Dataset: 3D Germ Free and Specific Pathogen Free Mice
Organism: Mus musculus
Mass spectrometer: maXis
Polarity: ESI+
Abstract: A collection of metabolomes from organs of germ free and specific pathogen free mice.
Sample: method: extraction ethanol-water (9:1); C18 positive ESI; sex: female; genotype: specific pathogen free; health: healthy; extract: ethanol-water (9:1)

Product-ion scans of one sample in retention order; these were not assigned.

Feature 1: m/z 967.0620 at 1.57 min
**major** 922.017
**moderate** 205.087	388.144	475.020	509.899	538.809	552.844	596.048	600.814	612.801	659.061	661.713	787.735	860.568	893.017	915.744	916.809	918.411	921.890	922.144	922.204	922.874	923.010	923.116	923.793	924.010	932.859

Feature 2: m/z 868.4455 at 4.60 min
**major** 334.159	447.253	518.279	793.385	868.442
**moderate** 86.100	116.070	132.101	153.051	334.209	379.216	420.229	448.242	457.151	474.206	587.305	600.800	601.288	605.333	636.320	636.830	645.327	645.826	646.830	656.402	689.344	696.206	701.874	702.388	703.374	713.914	765.137	802.891	803.908	859.424	860.444

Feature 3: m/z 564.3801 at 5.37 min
**major** 111.073	138.118	147.112	169.074	250.180	256.983	283.958	308.993	310.224	314.736	325.129	326.920	337.110	386.814	389.250	396.832	400.917	403.984	410.938	425.162	434.078	447.849	449.103	455.241	461.207	465.009	470.961	500.276	505.336	507.129	513.505	521.174	524.856	525.352	553.447	564.385

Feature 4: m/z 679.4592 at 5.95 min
**major** 679.463
**moderate** 84.081	89.060	107.085	110.071	115.097	117.999	129.103	164.932	197.962	201.070	213.083	221.125	268.970	278.116	280.169	304.852	309.223	329.700	330.018	369.161	383.054	385.689	407.491	413.237	414.847	450.123	450.954	464.054	474.808	521.781	525.047	551.802	559.261	593.813	661.615

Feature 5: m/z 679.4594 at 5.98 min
**major** 679.459
**moderate** 132.100	195.089	210.843	213.089	242.183	246.131	266.872	304.113	318.804	335.227	337.177	339.144	350.993	357.150	357.285	368.982	378.323	379.216	381.061	399.863	419.679	432.262	454.825	461.877	471.228	476.833	476.946	510.289	528.884	535.147	554.331	559.261	560.837	568.465	580.222

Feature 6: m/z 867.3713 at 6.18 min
**major** 453.167	454.169
**moderate** 393.974	437.202	453.245	455.168	456.186	633.137
**minor** 157.138	164.922	179.935	289.840	297.113	318.840	338.101	401.196	451.292	454.248	598.905	617.060	769.001

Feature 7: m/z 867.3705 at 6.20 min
**major** 453.167	454.170
**moderate** 437.187	455.168

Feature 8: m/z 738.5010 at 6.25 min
**major** 343.131	416.956	437.197	438.187	453.173	524.970	536.114	590.998	683.489	728.918	738.494
**moderate** 221.081	247.059	322.296	375.255	394.262	404.835	418.178	443.095	454.185	455.181	493.144	495.322	521.246	538.058	555.933	557.251	566.803	617.085	633.728	637.070	656.931	657.364	659.036	668.064	681.235

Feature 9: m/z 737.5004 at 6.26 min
**major** 737.500
**moderate** 84.043	113.968	118.100	209.112	227.128	273.847	306.865	321.006	321.159	357.146	378.281	402.132	412.838	414.949	416.087	424.077	428.522	437.074	437.194	438.203	451.246	503.282	526.989	577.076	596.127	612.236	613.924	622.975	626.966	640.014	689.050	699.273	734.440	734.548	735.394

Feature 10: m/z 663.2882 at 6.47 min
**major** 155.011	337.273	338.276
**moderate** 108.093	123.117	134.001	165.127	175.110	185.156	190.175	211.052	229.049	230.055	234.971	245.231	247.058	264.235	265.179	325.358	333.239	339.276	354.862	357.195	401.056	422.858	423.132	426.992	436.774	438.185	473.276	475.137	500.178	523.031	565.143	565.304	661.345

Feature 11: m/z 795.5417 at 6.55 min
**major** 795.548
**moderate** 99.988	117.997	164.922	173.138	175.131	202.018	211.111	233.177	255.151	283.175	294.884	299.104	302.926	353.138	382.265	406.245	411.990	451.229	472.204	481.123	502.137	523.009	525.293	529.918	564.133	575.216	621.047	643.307	657.129	690.977	692.943	707.249	752.036	753.986	757.125

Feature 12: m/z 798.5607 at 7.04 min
**major** 502.327	503.327
**moderate** 63.973	104.105	149.023	191.936	240.097	261.129	322.264	370.396	417.223	424.465	443.254	443.333	444.259	446.287	456.306	462.327	463.347	466.729	480.346	480.386	494.362	497.740	501.010	502.390	504.330	505.351	552.315	556.251	585.083	637.290	656.283	743.349	795.565	796.544

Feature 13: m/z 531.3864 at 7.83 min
**major** 531.386
**moderate** 89.002	151.007	164.932	172.988	184.084	196.112	220.042	223.960	242.292	245.000	252.879	255.122	289.221	291.229	309.213	328.229	331.105	331.181	335.129	339.250	358.948	367.018	375.016	385.224	397.256	398.072	398.152	404.211	434.873	451.275	455.304	469.460	471.142	474.154	477.766

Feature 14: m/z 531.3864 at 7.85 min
**major** 531.388
**moderate** 120.079	164.927	168.967	185.127	196.939	198.101	231.952	259.106	262.029	271.155	274.165	283.154	293.057	296.846	299.259	304.314	310.939	315.170	349.196	355.281	355.858	357.146	366.869	370.239	376.824	387.235	396.274	435.201	474.292	477.267	494.314	497.115	510.922	519.377	529.373

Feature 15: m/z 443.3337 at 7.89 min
**major** 443.333
**moderate** 99.117	109.100	133.095	134.106	147.114	161.128	163.145	189.159	192.187	203.017	227.032	229.202	230.197	278.856	311.184	314.214	322.064	323.164	329.281	341.190	345.148	346.823	355.206	385.201	394.345	399.231	409.307	429.180
**minor** 441.210

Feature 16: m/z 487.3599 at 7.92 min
**major** 487.359
**moderate** 121.070	123.115	151.144	163.150	184.117	189.994	207.056	215.131	219.135	226.957	228.024	233.080	242.280	255.138	283.268	295.246	304.145	307.238	314.803	321.180	324.265	343.345	358.146	367.188	367.239	369.192	381.178	393.107	412.220	446.899	467.731	469.207	476.521
**minor** 485.339

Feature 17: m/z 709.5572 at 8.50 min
**major** 353.265	354.267	379.281	380.284
**moderate** 113.006	351.250	352.248	377.297	378.342	380.235	381.296
**minor** 123.042	160.135	174.978	291.141	355.278	356.158	363.250	376.072	376.211	378.976	379.375	382.323	435.176	538.371	706.424

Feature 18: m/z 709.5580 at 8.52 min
**major** 353.267	379.281
**moderate** 351.252	354.270	355.273	380.283

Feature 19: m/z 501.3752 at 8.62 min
**major** 501.377
**moderate** 85.100	93.087	104.105	111.077	142.949	164.930	175.152	176.064	184.948	190.126	195.100	217.030	222.825	235.170	241.099	254.069	299.183	301.247	319.263	323.736	327.214	333.192	340.283	373.206	387.021	399.748	413.234	427.822	441.293	442.179	458.299	463.313	479.180	485.304	499.338

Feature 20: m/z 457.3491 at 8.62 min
**major** 457.350
**moderate** 100.992	101.060	107.083	127.119	156.969	159.141	174.989	214.123	245.144	251.231	296.364	297.258	315.163	316.131	337.207	346.157	357.311	381.244	455.245	455.306	455.338
**minor** 118.964	186.903	349.208	360.969	439.158

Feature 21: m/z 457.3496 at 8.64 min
**major** 457.349
**moderate** 96.925	102.066	110.107	121.105	128.017	130.160	149.059	177.086	195.108	204.123	213.135	234.095	247.968	251.231	265.254	292.054	309.168	313.264	319.209	327.229	327.275	334.842	342.167	364.779	377.152	393.327	401.168	403.325	408.427	411.268	414.155	454.295	455.058
**minor** 419.386

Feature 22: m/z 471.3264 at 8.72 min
**major** 471.328
**moderate** 126.052	139.111	143.077	150.041	170.049	201.044	203.141	234.110	242.282	251.045	257.112	266.177	269.228	272.969	294.993	296.247	296.271	306.820	307.106	311.188	337.257	363.175	364.171	370.220	374.201	385.166	395.241	411.227	423.368	424.019	425.334	436.255	452.264	452.314

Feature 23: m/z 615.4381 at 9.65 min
**major** 615.441
**moderate** 97.064	140.957	171.142	185.078	204.040	233.174	251.156	261.062	263.812	268.153	279.118	282.957	285.011	285.091	303.978	313.299	317.234	319.149	338.102	343.194	346.779	375.332	383.226	387.745	389.285	398.275	411.171	458.980	513.014	563.127	569.480	596.587	612.413	613.244	613.549

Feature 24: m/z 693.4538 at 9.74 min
**major** 693.449
**moderate** 97.099	133.086	154.088	175.139	180.109	195.083	197.076	198.942	228.132	235.188	242.292	249.106	252.222	273.025	299.156	323.299	328.773	345.152	360.776	362.818	437.229	437.262	438.246	468.303	485.374	505.349	520.883	523.972	527.094	551.335	565.389	663.426	690.442	691.456	691.512

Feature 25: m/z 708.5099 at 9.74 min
**major** 551.328	607.390	663.456	664.448	664.493
**moderate** 117.087	175.131	181.124	195.100	205.084	224.174	233.001	286.842	339.290	369.219	377.268	399.203	402.307	415.293	421.228	431.250	444.728	462.560	495.266	496.264	509.459	552.336	553.331	608.184	608.390	654.970	662.357	663.575	665.457	705.537	708.504

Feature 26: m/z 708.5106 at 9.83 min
**major** 551.328	607.390	663.450
**moderate** 107.967	141.064	169.086	175.134	184.068	276.888	311.297	344.964	357.157	371.167	411.296	429.254	439.198	495.267	495.359	496.264	496.303	502.881	532.044	552.330	552.456	553.329	594.109	603.302	607.480	608.389	608.459	664.460	665.466	689.556	704.993	706.240	706.467

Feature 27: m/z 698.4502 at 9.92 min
**major** 87.044	203.124	698.451
**moderate** 86.109	117.094	137.111	145.085	157.098	162.912	175.145	185.119	198.863	200.126	206.150	214.146	229.141	255.169	256.817	258.166	261.171	273.189	277.113	287.193	313.197	323.214	359.209	360.203	367.064	393.292	413.254	414.260	440.312	443.308	456.093	485.146	591.379

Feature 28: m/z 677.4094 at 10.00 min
**major** 495.263	551.325	552.326	607.387	608.395	663.456	677.408
**moderate** 99.080	184.883	185.151	186.123	226.939	233.189	238.151	272.906	291.219	298.163	301.270	308.815	321.315	346.360	360.203	363.295	439.197	440.195	447.314	472.804	496.268	606.401	607.165	608.463	616.571	631.403	662.838	664.455	669.338

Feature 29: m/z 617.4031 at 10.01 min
**major** 617.405
**moderate** 87.045	101.096	115.112	149.132	157.121	158.129	181.116	185.110	235.164	242.208	245.059	247.167	264.176	273.169	304.998	311.194	324.802	331.221	335.114	347.008	348.212	371.238	389.214	401.295	437.252	449.279	469.314	528.381	557.123	611.020	614.406	614.918	615.433	615.511	615.580

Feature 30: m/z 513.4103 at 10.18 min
**major** 513.413
**moderate** 89.058	107.070	113.074	123.130	132.983	137.006	176.967	193.006	207.093	208.890	221.110	256.264	274.277	300.825	316.798	317.124	325.817	338.247	338.869	342.240	342.777	343.146	344.118	345.233	348.257	354.091	371.763	393.138	416.233	421.216	426.819	453.778	454.240	465.528	471.318

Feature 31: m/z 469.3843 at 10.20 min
**major** 469.386
**moderate** 91.056	107.087	132.077	140.957	149.064	154.995	179.169	182.891	184.889	185.065	186.884	187.009	215.169	251.241	256.932	259.237	260.125	275.240	299.115	302.812	321.127	331.135	343.220	344.820	352.212	357.883	369.257	371.177	380.309	384.305	410.821	425.318	451.871	465.747	467.252

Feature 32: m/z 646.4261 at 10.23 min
**major** 646.422
**moderate** 118.087	138.919	140.901	158.127	159.128	170.955	172.926	188.925	200.113	206.144	238.231	242.277	244.842	258.893	260.128	264.177	267.941	282.276	282.322	288.120	311.149	314.863	323.110	345.230	351.206	376.987	415.293	428.929	447.719	475.293	525.298	528.355	545.828	584.391	643.443

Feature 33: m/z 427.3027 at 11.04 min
**major** 427.304
**moderate** 90.980	95.046	103.041	139.078	172.083	175.113	177.099	184.886	185.904	189.053	193.120	210.108	211.218	233.074	249.172	261.100	283.275	284.967	301.139	311.139	311.297	330.257	341.715	359.144	360.075	369.383	371.235	373.114	373.306	387.280	389.446	409.396	420.104	425.195	425.275

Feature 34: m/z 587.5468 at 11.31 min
**major** 587.547
**moderate** 109.075	120.982	139.069	142.821	149.018	162.015	170.968	176.940	186.124	187.991	191.034	194.010	200.963	206.899	222.873	252.156	274.923	284.818	291.148	309.836	320.262	321.146	335.119	340.911	344.226	365.261	369.257	385.967	453.254	469.297	479.028	487.764	494.301	548.278	584.319

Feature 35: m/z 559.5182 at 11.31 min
**major** 559.517
**moderate** 82.941	163.102	184.986	199.984	201.056	216.930	217.077	222.971	226.946	230.976	252.866	256.811	297.899	333.098	341.120	344.890	351.944	357.158	357.199	384.293	391.292	419.142	421.233	429.127	441.281	469.319	485.357	503.291	506.583	515.330	516.309	536.851	540.334	550.860	557.401

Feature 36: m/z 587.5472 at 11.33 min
**major** 587.547
**moderate** 109.100	115.072	117.098	118.092	158.933	158.964	210.044	210.168	216.928	218.914	226.951	267.021	270.123	273.975	276.154	283.269	285.810	286.160	303.161	311.195	321.148	357.154	361.102	361.903	366.980	389.246	421.225	434.248	467.332	505.318	509.410	517.034	518.450	556.426	565.389

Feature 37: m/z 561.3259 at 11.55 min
**major** 559.381	559.519	561.328
**moderate** 107.967	158.966	162.996	185.025	198.847	210.806	216.925	217.076	219.006	226.135	230.997	237.156	258.963	282.278	300.865	333.008	360.902	369.935	399.233	403.266	423.158	447.320	452.857	467.294	481.399	506.754	515.312	515.455	516.315	529.490	553.701	559.335	559.438

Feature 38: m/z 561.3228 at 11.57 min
**major** 559.383	559.513	561.324
**moderate** 126.119	135.006	140.908	146.980	162.993	167.066	184.886	197.015	206.887	219.062	226.956	238.956	282.288	284.833	285.146	288.080	291.155	309.906	329.185	347.202	355.125	357.138	370.799	373.206	395.239	427.034	428.210	481.861	515.326	516.357	526.041	559.322	559.464

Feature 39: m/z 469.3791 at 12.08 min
**major** 134.019	162.996	170.966	171.002	174.010	176.072	184.886	192.102	202.162	205.050	206.890	208.962	216.925	220.998	233.010	239.143	253.220	266.109	281.131	282.279	284.816	284.850	287.175	290.955	294.812	313.176	330.954	343.257	345.256	350.859	353.213	357.082	366.288	416.355	467.404	469.383

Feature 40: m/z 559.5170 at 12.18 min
**major** 559.520
**moderate** 90.978	121.000	149.986	158.965	168.893	176.061	179.105	207.108	217.927	218.920	221.007	226.960	242.848	242.921	252.977	253.971	267.096	279.225	284.820	285.139	304.828	315.184	319.128	325.007	337.087	341.190	342.778	347.172	495.819	507.340	507.577	511.301	519.016	557.359	557.438
